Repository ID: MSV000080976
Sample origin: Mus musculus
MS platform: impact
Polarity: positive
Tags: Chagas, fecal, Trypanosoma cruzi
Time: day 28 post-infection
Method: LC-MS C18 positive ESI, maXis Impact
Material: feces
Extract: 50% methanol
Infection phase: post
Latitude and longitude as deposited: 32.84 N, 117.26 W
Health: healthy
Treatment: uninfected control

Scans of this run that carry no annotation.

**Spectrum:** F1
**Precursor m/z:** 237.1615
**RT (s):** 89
(70.071, 71),(84.086, 148),(107.053, 597),
(120.084, 56),(144.085, 101),(146.064, 65),
(147.116, 77),(149.013, 56),(149.066, 90),
(160.043, 42),(162.058, 66),(168.930, 83),
(168.977, 46),(169.936, 122),(183.915, 117),
(185.933, 54),(188.036, 75),(198.935, 167),
(199.932, 64),(200.930, 47),(201.928, 91),
(203.941, 180),(204.949, 42),(213.930, 63),
(216.943, 261),(219.936, 43),(220.137, 77),
(234.955, 999)

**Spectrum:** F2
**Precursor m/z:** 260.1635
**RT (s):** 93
(84.085, 134),(86.100, 181),(100.079, 147),
(101.078, 74),(110.073, 69),(128.111, 126),
(130.052, 57),(130.089, 75),(132.106, 127),
(136.083, 62),(144.086, 136),(146.064, 57),
(147.116, 89),(157.136, 58),(159.098, 213),
(160.093, 63),(189.042, 69),(194.911, 63),
(198.934, 143),(212.926, 88),(216.944, 142),
(230.936, 126),(234.955, 999),(235.958, 101),
(236.952, 116),(244.943, 86),(248.940, 111),
(252.964, 351)

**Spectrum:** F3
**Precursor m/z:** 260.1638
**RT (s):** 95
(84.048, 79),(84.085, 121),(86.100, 372),
(101.075, 141),(110.074, 75),(128.111, 100),
(129.074, 68),(130.065, 91),(130.091, 169),
(132.105, 195),(144.087, 58),(147.114, 100),
(159.098, 234),(162.058, 59),(163.029, 69),
(174.990, 71),(189.044, 58),(198.936, 101),
(207.058, 69),(212.925, 137),(216.946, 196),
(230.929, 105),(234.956, 999),(235.951, 74),
(236.952, 155),(244.935, 69),(248.945, 142),
(252.964, 262)

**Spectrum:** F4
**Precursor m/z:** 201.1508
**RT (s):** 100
(86.101, 185),(91.057, 104),(115.058, 276),
(117.062, 114),(118.069, 999),(130.068, 161),
(132.085, 193),(138.968, 55),(140.964, 73),
(142.070, 107),(143.077, 422),(144.084, 417),
(146.064, 534),(149.043, 56),(151.058, 123),
(156.978, 57),(158.975, 188),(159.095, 127),
(167.052, 91),(170.064, 114),(174.988, 337),
(175.121, 61),(175.991, 57),(176.983, 539),
(184.973, 112),(188.077, 54),(194.995, 187),
(195.047, 57)

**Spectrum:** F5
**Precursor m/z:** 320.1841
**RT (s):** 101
(72.085, 75),(74.065, 183),(84.048, 189),
(84.085, 100),(86.101, 187),(98.065, 112),
(102.059, 80),(110.075, 117),(116.075, 999),
(129.105, 86),(130.070, 77),(132.086, 157),
(132.104, 164),(136.079, 92),(141.073, 79),
(143.084, 227),(144.084, 150),(146.064, 105),
(147.120, 76),(156.079, 123),(159.097, 287),
(161.095, 250),(187.148, 72),(189.091, 101),
(215.140, 95),(233.152, 140),(248.948, 70),
(302.176, 71)

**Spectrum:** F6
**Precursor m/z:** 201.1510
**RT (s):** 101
(70.071, 69),(86.102, 108),(91.059, 84),
(115.058, 249),(117.062, 155),(118.069, 999),
(130.069, 187),(132.086, 211),(138.967, 50),
(140.963, 92),(142.067, 194),(143.077, 410),
(144.085, 398),(146.063, 650),(149.042, 49),
(151.057, 67),(155.064, 59),(156.979, 121),
(158.973, 205),(159.095, 143),(167.053, 119),
(170.065, 120),(174.990, 316),(176.984, 539),
(177.036, 54),(184.975, 69),(188.075, 76),
(194.995, 220)

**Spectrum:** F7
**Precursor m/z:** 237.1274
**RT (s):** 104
(84.085, 56),(84.965, 55),(103.058, 65),
(107.053, 81),(110.077, 83),(120.085, 408),
(121.069, 48),(129.107, 51),(130.070, 44),
(130.091, 66),(134.065, 38),(146.067, 37),
(147.050, 59),(166.088, 48),(167.920, 69),
(168.928, 40),(168.977, 36),(169.937, 121),
(183.916, 59),(184.978, 45),(188.037, 36),
(198.934, 143),(201.926, 94),(203.944, 108),
(210.934, 45),(213.927, 55),(216.943, 199),
(234.955, 999)

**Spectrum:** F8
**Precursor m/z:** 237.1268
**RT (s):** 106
(70.069, 35),(84.084, 66),(103.057, 32),
(107.053, 62),(110.075, 35),(120.085, 395),
(130.091, 54),(136.080, 35),(143.006, 35),
(166.087, 41),(168.929, 53),(169.936, 75),
(174.986, 59),(183.919, 86),(185.931, 42),
(186.935, 32),(192.074, 34),(198.935, 141),
(201.930, 75),(203.943, 94),(204.946, 35),
(216.944, 190),(219.936, 32),(234.955, 999)

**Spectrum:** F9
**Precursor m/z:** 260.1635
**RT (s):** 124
(84.048, 288),(84.087, 69),(86.101, 612),
(87.106, 98),(101.075, 114),(107.053, 75),
(112.088, 66),(120.085, 67),(130.054, 66),
(132.106, 855),(143.121, 513),(144.125, 90),
(151.008, 82),(189.128, 164),(198.119, 77),
(198.934, 168),(212.925, 79),(213.010, 93),
(216.940, 113),(230.935, 75),(231.020, 196),
(234.955, 999),(235.955, 111),(236.952, 139),
(244.941, 130),(248.944, 126),(252.961, 319),
(253.957, 76)

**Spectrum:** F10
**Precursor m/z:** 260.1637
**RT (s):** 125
(84.049, 131),(84.085, 173),(86.101, 839),
(101.074, 85),(120.085, 106),(129.107, 72),
(130.091, 125),(132.106, 825),(142.986, 82),
(143.122, 504),(159.095, 71),(170.118, 71),
(171.118, 75),(189.126, 265),(198.116, 61),
(198.933, 120),(212.923, 86),(213.009, 105),
(216.943, 214),(230.934, 122),(231.018, 113),
(234.955, 999),(235.956, 73),(236.950, 147),
(244.946, 60),(248.944, 111),(252.965, 239),
(254.959, 73)

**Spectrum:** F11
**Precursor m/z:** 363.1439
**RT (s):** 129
(84.086, 68),(86.039, 121),(110.075, 133),
(111.059, 41),(113.075, 26),(129.105, 40),
(130.090, 40),(136.079, 50),(147.111, 31),
(148.044, 44),(150.061, 69),(167.113, 35),
(174.058, 31),(176.073, 39),(199.111, 35),
(205.095, 47),(232.112, 101),(233.099, 37),
(233.130, 33),(260.106, 250),(276.101, 63),
(278.118, 258),(279.119, 27),(304.096, 999),
(305.098, 111),(306.103, 41),(323.871, 34),
(337.208, 68)

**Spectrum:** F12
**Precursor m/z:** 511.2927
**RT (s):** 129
(98.101, 56),(110.076, 63),(155.121, 92),
(165.056, 44),(168.071, 44),(169.138, 56),
(214.196, 52),(229.207, 133),(238.150, 52),
(251.073, 117),(252.075, 56),(265.088, 375),
(266.091, 156),(391.205, 40),(450.244, 60),
(475.278, 46),(476.268, 116),(493.226, 53),
(493.281, 999),(494.287, 407),(495.293, 79),
(511.292, 275)

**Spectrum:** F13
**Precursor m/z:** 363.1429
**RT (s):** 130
(70.071, 28),(84.085, 25),(86.039, 160),
(110.075, 45),(111.060, 31),(120.085, 37),
(132.107, 30),(136.080, 25),(140.076, 36),
(147.118, 25),(148.043, 38),(150.057, 54),
(156.080, 25),(176.074, 54),(205.103, 35),
(232.111, 67),(260.104, 285),(261.113, 30),
(276.101, 59),(277.101, 36),(278.116, 420),
(279.124, 41),(300.903, 28),(304.047, 27),
(304.096, 999),(305.100, 141),(320.880, 25),
(338.915, 47)

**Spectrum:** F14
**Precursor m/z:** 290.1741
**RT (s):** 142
(70.069, 52),(72.086, 80),(74.066, 319),
(84.050, 130),(84.087, 90),(86.101, 505),
(87.061, 69),(110.075, 88),(113.074, 116),
(119.052, 45),(120.084, 48),(123.046, 56),
(127.089, 52),(130.091, 81),(131.085, 274),
(132.105, 999),(143.122, 726),(144.123, 48),
(147.047, 61),(147.117, 66),(159.082, 152),
(162.058, 73),(171.116, 75),(175.124, 86),
(189.126, 307),(190.134, 46),(223.045, 118),
(241.058, 68)

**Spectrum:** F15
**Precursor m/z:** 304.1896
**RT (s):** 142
(74.065, 264),(84.050, 108),(84.085, 154),
(86.102, 296),(100.080, 999),(101.076, 109),
(102.096, 220),(110.068, 104),(120.086, 67),
(127.089, 92),(130.089, 160),(132.106, 365),
(136.079, 81),(145.101, 579),(146.085, 182),
(147.117, 94),(155.085, 84),(169.138, 109),
(173.096, 141),(187.148, 117),(203.139, 91),
(215.143, 109),(221.016, 102),(233.153, 132),
(239.026, 253),(257.037, 217),(263.908, 124),
(302.198, 68)

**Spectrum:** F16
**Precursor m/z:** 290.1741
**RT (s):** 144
(70.070, 53),(72.088, 85),(74.065, 338),
(84.048, 105),(84.086, 166),(86.100, 466),
(110.075, 104),(112.090, 76),(113.074, 137),
(120.083, 133),(129.108, 63),(130.068, 91),
(130.093, 98),(131.085, 337),(132.105, 999),
(136.078, 117),(143.122, 771),(146.064, 99),
(147.048, 93),(147.116, 60),(152.073, 54),
(155.088, 52),(159.079, 134),(171.115, 54),
(175.122, 152),(189.127, 298),(199.077, 58),
(241.061, 60)

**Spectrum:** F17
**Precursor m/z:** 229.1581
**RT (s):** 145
(69.074, 53),(70.070, 358),(72.086, 410),
(84.086, 44),(86.101, 689),(87.104, 21),
(110.075, 37),(116.075, 999),(117.078, 31),
(130.092, 20),(132.105, 29)

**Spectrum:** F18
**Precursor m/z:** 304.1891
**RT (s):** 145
(74.064, 167),(82.070, 82),(84.047, 76),
(84.085, 207),(86.101, 262),(100.080, 999),
(101.077, 149),(102.096, 174),(110.074, 98),
(120.086, 110),(125.064, 79),(127.090, 133),
(129.105, 96),(130.090, 101),(132.106, 416),
(136.078, 74),(137.111, 89),(145.102, 741),
(146.085, 187),(147.118, 69),(173.096, 167),
(197.134, 78),(203.142, 110),(215.143, 111),
(233.154, 69),(239.025, 83),(257.035, 100),
(263.907, 138)

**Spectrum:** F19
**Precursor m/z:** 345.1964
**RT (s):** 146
(84.048, 159),(84.085, 207),(86.101, 329),
(91.058, 157),(101.074, 89),(102.059, 97),
(110.075, 163),(116.076, 339),(119.054, 110),
(129.072, 87),(129.106, 126),(130.090, 204),
(136.080, 999),(144.070, 90),(147.115, 200),
(171.080, 167),(182.133, 93),(183.117, 120),
(189.091, 167),(196.064, 88),(201.127, 171),
(228.134, 103),(231.099, 228),(246.189, 110),
(284.113, 88),(284.141, 93),(285.102, 244),
(302.129, 155)

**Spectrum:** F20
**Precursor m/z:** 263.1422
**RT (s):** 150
(70.070, 324),(72.084, 58),(84.048, 47),
(84.086, 112),(91.058, 44),(107.053, 125),
(110.075, 117),(115.058, 45),(120.085, 165),
(129.107, 58),(132.084, 59),(133.027, 60),
(136.080, 135),(137.063, 999),(142.070, 112),
(144.084, 84),(145.032, 82),(159.091, 64),
(170.064, 467),(171.068, 56),(177.055, 47),
(179.072, 45),(188.075, 143),(197.042, 156),
(215.056, 46),(241.033, 53),(250.144, 52),
(259.042, 76)

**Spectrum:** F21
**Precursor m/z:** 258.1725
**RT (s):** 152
(70.070, 243),(72.086, 300),(83.064, 113),
(84.049, 418),(84.085, 188),(86.101, 739),
(101.075, 136),(107.052, 247),(110.076, 219),
(112.090, 121),(115.092, 126),(116.075, 252),
(120.086, 135),(129.072, 100),(130.101, 140),
(136.080, 121),(138.095, 621),(142.102, 93),
(155.121, 261),(158.097, 388),(159.096, 95),
(170.065, 371),(175.122, 639),(182.132, 305),
(183.116, 999),(184.119, 104),(200.143, 289),
(234.955, 306)

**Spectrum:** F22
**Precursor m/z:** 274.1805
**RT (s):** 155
(70.070, 187),(72.086, 137),(84.049, 70),
(84.085, 295),(86.101, 231),(107.052, 91),
(110.076, 208),(120.085, 198),(129.107, 238),
(130.070, 208),(130.091, 133),(132.084, 194),
(136.080, 133),(144.085, 95),(147.119, 136),
(159.095, 130),(169.078, 110),(170.063, 203),
(175.121, 185),(184.078, 145),(198.935, 67),
(201.046, 69),(216.945, 158),(234.955, 999),
(238.182, 106),(245.036, 73),(252.965, 325),
(256.196, 92)

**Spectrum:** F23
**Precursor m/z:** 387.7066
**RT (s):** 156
(70.070, 333),(84.050, 213),(84.085, 205),
(86.100, 462),(87.061, 129),(102.059, 408),
(110.076, 200),(120.085, 153),(129.107, 303),
(130.091, 274),(132.106, 292),(141.070, 186),
(147.117, 467),(157.102, 142),(159.081, 278),
(167.085, 171),(173.095, 155),(184.075, 121),
(185.094, 164),(187.075, 260),(187.112, 118),
(197.131, 184),(201.126, 277),(239.106, 213),
(243.138, 167),(244.169, 999),(245.173, 135),
(331.202, 245)

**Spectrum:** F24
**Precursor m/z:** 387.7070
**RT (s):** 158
(70.071, 421),(84.050, 318),(84.086, 279),
(86.100, 430),(102.059, 650),(110.074, 261),
(129.107, 291),(130.090, 372),(132.106, 539),
(136.082, 215),(141.070, 201),(143.121, 203),
(147.117, 568),(155.083, 167),(159.081, 370),
(162.059, 184),(167.085, 210),(173.096, 620),
(187.077, 370),(187.110, 230),(197.132, 187),
(201.127, 262),(226.161, 201),(239.108, 240),
(244.168, 999),(245.172, 203),(281.119, 169),
(331.200, 215)

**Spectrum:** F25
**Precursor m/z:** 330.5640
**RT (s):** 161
(134.064, 40),(144.048, 51),(148.043, 23),
(162.059, 999),(163.062, 93),(190.054, 60),
(192.037, 43),(202.021, 64),(208.064, 37),
(210.047, 81),(220.032, 88),(228.058, 66),
(236.027, 33),(238.042, 143),(246.012, 51),
(254.037, 78),(256.053, 148),(264.021, 157),
(282.032, 382),(283.035, 41),(300.043, 66)

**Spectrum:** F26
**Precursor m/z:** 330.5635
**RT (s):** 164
(134.063, 32),(144.048, 49),(162.059, 999),
(163.062, 97),(190.053, 49),(192.038, 38),
(202.021, 57),(208.064, 31),(210.047, 78),
(220.032, 87),(228.058, 73),(236.028, 34),
(238.042, 133),(246.010, 50),(254.037, 74),
(256.053, 148),(264.021, 145),(282.032, 366),
(283.035, 37),(300.042, 62)

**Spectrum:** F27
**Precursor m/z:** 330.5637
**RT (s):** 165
(134.065, 38),(144.048, 48),(162.059, 999),
(163.062, 101),(190.054, 55),(192.036, 41),
(202.021, 63),(208.064, 31),(210.047, 87),
(220.031, 88),(228.057, 73),(229.159, 24),
(236.026, 33),(238.042, 136),(246.011, 55),
(254.038, 75),(256.052, 150),(264.022, 160),
(282.032, 406),(283.034, 38),(300.042, 69)

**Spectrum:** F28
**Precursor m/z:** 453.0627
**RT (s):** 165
(86.101, 157),(110.076, 72),(120.084, 44),
(129.106, 41),(132.107, 39),(156.081, 52),
(162.059, 315),(163.061, 50),(190.053, 50),
(208.065, 62),(209.144, 53),(220.030, 54),
(225.101, 41),(228.058, 63),(238.042, 141),
(244.132, 76),(245.188, 244),(246.013, 151),
(254.034, 51),(256.053, 169),(264.021, 362),
(265.028, 48),(273.026, 50),(282.032, 999),
(283.036, 114),(300.043, 159),(301.048, 37),
(453.060, 127)

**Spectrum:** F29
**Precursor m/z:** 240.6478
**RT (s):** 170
(72.084, 92),(84.085, 421),(86.100, 82),
(91.057, 41),(93.076, 42),(103.058, 421),
(104.059, 39),(109.064, 39),(110.075, 107),
(114.095, 75),(116.053, 41),(120.085, 999),
(121.088, 156),(129.109, 78),(130.069, 41),
(130.090, 253),(134.063, 54),(143.002, 62),
(144.047, 72),(146.062, 70),(147.118, 118),
(153.064, 53),(156.078, 82),(159.117, 220),
(162.058, 111),(187.147, 55),(205.052, 83),
(224.062, 41)

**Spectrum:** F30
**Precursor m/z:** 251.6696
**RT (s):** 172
(84.049, 157),(84.085, 260),(86.101, 526),
(102.058, 98),(103.058, 71),(110.075, 291),
(116.074, 91),(120.086, 72),(129.069, 75),
(129.107, 133),(130.071, 93),(130.089, 271),
(136.081, 58),(146.064, 78),(147.093, 60),
(147.117, 162),(152.110, 62),(158.100, 54),
(159.095, 102),(162.060, 111),(163.124, 55),
(175.125, 168),(197.131, 70),(203.155, 57),
(221.170, 64),(234.952, 275),(249.163, 999),
(250.166, 308)

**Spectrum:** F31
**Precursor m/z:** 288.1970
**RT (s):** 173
(70.071, 254),(72.086, 179),(84.086, 235),
(86.101, 999),(87.104, 128),(110.076, 238),
(116.075, 500),(120.086, 289),(128.110, 194),
(129.107, 566),(130.090, 241),(136.080, 229),
(143.122, 784),(147.115, 145),(156.086, 130),
(162.060, 96),(170.063, 120),(175.123, 100),
(202.020, 85),(215.104, 95),(215.145, 123),
(217.108, 321),(238.040, 127),(254.037, 85),
(256.054, 95),(264.021, 109),(271.168, 111),
(282.031, 162)

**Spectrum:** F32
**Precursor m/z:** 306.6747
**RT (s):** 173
(70.069, 175),(84.085, 210),(86.101, 454),
(102.060, 122),(110.076, 999),(116.074, 107),
(120.085, 148),(129.105, 130),(130.092, 132),
(137.110, 148),(147.117, 94),(156.082, 100),
(166.065, 125),(170.100, 175),(175.122, 213),
(176.085, 341),(194.095, 158),(205.176, 118),
(220.186, 99),(221.106, 331),(221.168, 215),
(239.118, 112),(249.102, 173),(250.086, 136),
(264.210, 262),(267.112, 278),(272.174, 112),
(305.160, 177)

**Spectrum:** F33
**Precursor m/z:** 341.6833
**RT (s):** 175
(84.048, 63),(84.086, 47),(86.102, 270),
(102.059, 43),(110.075, 999),(111.078, 64),
(120.086, 55),(129.106, 60),(130.091, 60),
(136.081, 67),(141.106, 74),(147.115, 53),
(156.081, 89),(162.058, 223),(166.066, 66),
(166.091, 50),(186.130, 67),(207.092, 77),
(221.105, 95),(235.084, 43),(249.102, 71),
(250.087, 48),(252.112, 78),(253.098, 84),
(267.111, 108),(288.113, 60),(306.124, 136),
(324.134, 152)

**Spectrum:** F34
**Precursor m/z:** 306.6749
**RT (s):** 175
(70.070, 392),(84.050, 119),(84.085, 164),
(86.101, 318),(110.075, 999),(111.077, 102),
(112.090, 231),(120.085, 115),(128.074, 100),
(129.106, 92),(137.064, 110),(147.117, 102),
(156.082, 132),(166.064, 120),(166.101, 92),
(170.100, 240),(175.124, 148),(176.085, 301),
(194.097, 162),(220.183, 99),(221.109, 393),
(221.169, 107),(239.118, 208),(249.101, 210),
(250.088, 138),(264.211, 207),(267.113, 388),
(305.157, 98)

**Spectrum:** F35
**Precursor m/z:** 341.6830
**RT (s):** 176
(84.085, 36),(86.101, 274),(102.059, 42),
(110.075, 999),(111.078, 66),(120.084, 42),
(122.075, 38),(127.091, 35),(136.080, 46),
(141.069, 40),(141.107, 58),(147.118, 41),
(156.081, 78),(162.060, 69),(166.089, 34),
(176.087, 42),(186.128, 47),(207.091, 59),
(212.095, 38),(221.107, 100),(235.086, 40),
(249.104, 69),(252.112, 54),(253.101, 51),
(267.112, 69),(288.113, 54),(306.123, 111),
(324.134, 131)

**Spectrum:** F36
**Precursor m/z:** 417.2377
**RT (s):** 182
(70.070, 283),(72.086, 545),(84.049, 257),
(86.101, 999),(102.058, 296),(110.076, 370),
(116.074, 224),(129.107, 371),(130.089, 240),
(132.106, 659),(136.079, 239),(140.086, 387),
(141.070, 693),(157.101, 226),(158.096, 299),
(159.080, 961),(168.081, 739),(169.063, 223),
(173.130, 225),(186.091, 703),(187.075, 646),
(187.112, 443),(201.127, 581),(215.104, 318),
(215.143, 379),(231.174, 345),(268.130, 248),
(285.158, 360)

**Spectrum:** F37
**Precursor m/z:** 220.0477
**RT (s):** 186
(84.086, 35),(91.059, 35),(107.053, 84),
(110.075, 66),(116.051, 27),(117.062, 63),
(118.069, 83),(120.086, 38),(122.066, 31),
(128.053, 371),(129.055, 76),(130.068, 73),
(132.049, 132),(144.051, 48),(145.055, 31),
(146.064, 999),(147.067, 53),(156.060, 49),
(162.059, 108),(174.025, 66),(183.031, 30),
(184.010, 123),(184.057, 26),(186.026, 47),
(192.015, 32),(202.022, 313),(203.025, 54),
(204.035, 48)

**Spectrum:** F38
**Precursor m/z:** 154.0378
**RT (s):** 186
(95.053, 70),(101.042, 56),(102.050, 112),
(104.053, 105),(105.048, 83),(117.061, 99),
(128.053, 860),(129.061, 999),(130.068, 524),
(132.049, 517),(133.056, 186),(144.050, 143),
(145.056, 72),(146.064, 882),(147.066, 55)

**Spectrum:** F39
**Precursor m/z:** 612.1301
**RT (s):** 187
(86.101, 68),(110.076, 46),(116.074, 54),
(120.086, 80),(136.079, 68),(146.065, 101),
(159.094, 43),(171.118, 37),(174.060, 37),
(189.091, 45),(192.070, 70),(201.128, 64),
(215.142, 50),(217.085, 51),(230.016, 81),
(244.171, 62),(248.026, 288),(265.124, 62),
(266.037, 817),(267.039, 101),(284.048, 127),
(293.117, 80),(418.135, 80),(421.073, 999),
(422.077, 227),(423.082, 49),(439.083, 340),
(440.092, 66)

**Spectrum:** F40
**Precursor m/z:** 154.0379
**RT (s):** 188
(89.044, 75),(91.058, 73),(102.048, 70),
(105.049, 65),(107.054, 70),(110.065, 71),
(116.055, 98),(117.058, 80),(119.021, 78),
(128.053, 807),(129.061, 999),(130.070, 259),
(132.049, 389),(133.054, 66),(134.062, 88),
(144.051, 98),(145.055, 82),(146.064, 340)

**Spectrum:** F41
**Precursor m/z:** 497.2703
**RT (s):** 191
(72.086, 154),(84.086, 124),(86.101, 412),
(110.074, 251),(120.085, 222),(128.111, 122),
(129.107, 155),(130.089, 159),(136.080, 618),
(143.122, 146),(147.117, 262),(156.080, 98),
(171.115, 108),(173.095, 94),(173.132, 201),
(187.111, 202),(201.128, 197),(223.157, 106),
(225.096, 105),(230.082, 106),(249.095, 98),
(260.202, 216),(300.122, 122),(421.214, 105),
(452.259, 121),(466.272, 286),(476.272, 102),
(495.299, 999)

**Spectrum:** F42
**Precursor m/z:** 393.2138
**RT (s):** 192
(70.070, 130),(72.085, 78),(84.086, 110),
(86.101, 370),(110.076, 154),(120.084, 227),
(129.107, 86),(130.070, 45),(130.090, 108),
(136.079, 214),(146.064, 73),(147.116, 67),
(159.095, 113),(165.059, 53),(166.088, 48),
(169.137, 54),(173.132, 43),(175.122, 44),
(182.085, 77),(183.118, 47),(185.169, 202),
(201.124, 61),(216.092, 90),(231.117, 50),
(240.091, 76),(266.037, 59),(279.137, 156),
(393.211, 999)

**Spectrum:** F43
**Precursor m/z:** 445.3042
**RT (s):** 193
(70.072, 174),(72.086, 177),(86.101, 999),
(110.076, 216),(120.085, 469),(129.108, 160),
(132.106, 191),(136.079, 159),(141.108, 155),
(155.086, 131),(159.097, 146),(185.097, 160),
(185.169, 470),(186.129, 163),(187.111, 202),
(187.148, 136),(197.133, 191),(199.184, 459),
(201.128, 232),(213.090, 159),(213.164, 194),
(215.143, 805),(219.137, 156),(227.180, 388),
(229.159, 329),(233.157, 150),(235.112, 202),
(243.138, 264)

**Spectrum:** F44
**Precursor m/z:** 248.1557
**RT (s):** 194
(84.085, 124),(91.059, 95),(103.059, 60),
(104.066, 49),(107.053, 131),(112.116, 222),
(113.075, 132),(119.053, 83),(120.061, 96),
(129.142, 42),(131.053, 119),(154.082, 27),
(155.122, 606),(156.126, 47),(163.043, 35),
(178.082, 39),(179.089, 80),(181.070, 37),
(182.076, 78),(197.099, 57),(207.084, 67),
(210.071, 173),(211.078, 50),(212.180, 31),
(223.032, 28),(225.095, 999),(226.098, 138),
(229.206, 46)

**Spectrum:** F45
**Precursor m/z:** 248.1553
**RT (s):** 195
(84.085, 157),(91.059, 104),(103.059, 71),
(104.066, 68),(107.053, 138),(110.100, 35),
(112.116, 247),(113.075, 118),(119.053, 74),
(120.061, 92),(129.142, 54),(131.053, 107),
(154.081, 35),(155.122, 612),(156.125, 47),
(163.042, 36),(178.080, 37),(179.089, 78),
(181.068, 36),(182.076, 74),(197.100, 53),
(207.084, 68),(210.071, 157),(211.077, 67),
(223.031, 36),(225.094, 999),(226.098, 132),
(229.206, 35)

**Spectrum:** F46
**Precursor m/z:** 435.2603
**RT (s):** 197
(70.070, 443),(72.086, 243),(84.084, 247),
(86.101, 999),(110.075, 192),(120.084, 592),
(129.107, 369),(130.090, 276),(136.078, 221),
(147.117, 154),(149.065, 163),(159.094, 147),
(173.132, 197),(177.058, 193),(185.169, 651),
(187.111, 171),(199.112, 670),(204.137, 565),
(215.144, 433),(227.105, 890),(267.094, 161),
(285.104, 278),(301.155, 263),(303.114, 413),
(318.179, 383),(329.184, 299),(340.189, 211),
(431.263, 182)

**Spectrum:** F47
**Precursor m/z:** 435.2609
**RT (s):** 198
(70.071, 300),(72.086, 218),(84.085, 223),
(86.101, 963),(110.076, 347),(116.076, 203),
(120.084, 776),(129.106, 404),(130.088, 255),
(133.090, 222),(136.078, 279),(147.117, 358),
(159.097, 298),(172.076, 213),(173.132, 363),
(178.061, 187),(185.169, 999),(199.111, 822),
(204.137, 527),(215.144, 523),(216.144, 188),
(227.107, 917),(285.106, 284),(303.116, 659),
(318.182, 440),(329.186, 268),(431.266, 326),
(433.283, 272)

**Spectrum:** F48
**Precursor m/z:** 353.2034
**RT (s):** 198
(70.071, 194),(84.086, 281),(86.100, 458),
(91.058, 97),(107.054, 94),(110.075, 385),
(120.085, 794),(127.091, 145),(129.107, 359),
(130.069, 204),(130.090, 352),(136.080, 999),
(143.122, 368),(147.117, 270),(150.059, 138),
(152.074, 158),(155.086, 248),(156.082, 242),
(171.116, 262),(173.132, 92),(175.042, 122),
(191.074, 93),(201.128, 168),(206.123, 98),
(207.067, 222),(213.102, 195),(294.184, 108),
(351.248, 102)

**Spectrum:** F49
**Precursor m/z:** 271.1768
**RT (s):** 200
(84.086, 176),(103.058, 49),(105.074, 40),
(107.053, 999),(108.057, 71),(110.076, 37),
(112.116, 375),(113.075, 146),(120.085, 50),
(121.069, 89),(129.143, 89),(133.068, 44),
(134.075, 50),(135.048, 165),(148.055, 96),
(149.062, 46),(150.072, 545),(151.077, 90),
(155.122, 575),(156.125, 52),(163.079, 186),
(165.095, 265),(191.074, 453),(192.078, 44),
(197.131, 49),(206.122, 101),(212.181, 34),
(229.207, 62)

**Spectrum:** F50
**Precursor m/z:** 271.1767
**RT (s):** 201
(84.085, 233),(103.058, 46),(105.074, 33),
(107.054, 999),(108.057, 86),(110.075, 34),
(112.116, 405),(113.075, 107),(119.053, 51),
(120.084, 41),(121.069, 75),(129.142, 78),
(133.068, 63),(134.076, 54),(135.048, 196),
(148.057, 95),(149.062, 38),(150.072, 453),
(151.077, 80),(155.122, 580),(156.128, 31),
(163.079, 206),(165.095, 235),(191.074, 400),
(192.079, 41),(206.121, 126),(212.180, 40),
(229.206, 55)

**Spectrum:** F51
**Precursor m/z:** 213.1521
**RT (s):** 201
(79.059, 180),(81.076, 39),(83.053, 60),
(91.058, 89),(93.074, 314),(95.054, 35),
(95.091, 39),(97.068, 48),(105.047, 51),
(105.075, 94),(107.053, 27),(107.089, 168),
(109.069, 24),(125.066, 25),(131.089, 32),
(133.105, 132),(135.084, 25),(135.121, 999),
(136.123, 52),(147.122, 22),(149.137, 67),
(151.115, 25),(153.132, 31),(159.122, 20),
(195.095, 52)
